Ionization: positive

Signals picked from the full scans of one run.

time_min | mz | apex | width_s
12.70 | 542.754 | 4.1e0 | 6
12.71 | 195.997 | 2.2e1 | 5
12.71 | 188.992 | 7.9e0 | 5
12.72 | 154.976 | 6.9e1 | 4
12.72 | 113.016 | 3.8e1 | 10
12.72 | 130.967 | 2.6e1 | 4
12.72 | 138.976 | 2.5e1 | 3
12.72 | 144.985 | 2.0e1 | 4
12.72 | 169.985 | 9.2e0 | 5
12.72 | 113.021 | 3.3e1 | 3
12.72 | 117.956 | 1.9e1 | 4
12.72 | 109.521 | 7.1e0 | 5
12.73 | 153.965 | 1.7e1 | 3
12.73 | 156.966 | 7.7e0 | 4
12.73 | 110.957 | 7.1e0 | 6
12.74 | 140.997 | 5.2e1 | 7
12.74 | 112.961 | 1.3e1 | 5
12.74 | 215.878 | 5.3e0 | 4
12.75 | 141.977 | 8.1e1 | 5
12.75 | 169.981 | 1.5e1 | 5
12.75 | 224.993 | 9.9e0 | 4
12.75 | 147.967 | 8.1e0 | 5
12.76 | 102.026 | 9.0e0 | 8
12.77 | 182.971 | 9.2e1 | 3
12.77 | 165.989 | 5.1e1 | 4
12.77 | 153.978 | 1.8e1 | 4
12.77 | 174.949 | 1.4e1 | 4
12.78 | 158.967 | 7.7e1 | 9
12.78 | 172.970 | 1.4e1 | 4
12.79 | 143.963 | 7.1e1 | 28
12.80 | 140.954 | 4.2e1 | 6
12.80 | 108.962 | 2.8e1 | 12
12.80 | 126.969 | 2.1e1 | 5
12.81 | 241.892 | 6.2e1 | 7
12.81 | 154.966 | 5.0e1 | 7
12.81 | 100.958 | 8.1e0 | 8
12.82 | 137.966 | 3.0e1 | 6
12.82 | 128.956 | 3.0e1 | 4
12.82 | 286.915 | 1.1e1 | 3
12.82 | 109.021 | 1.1e1 | 3
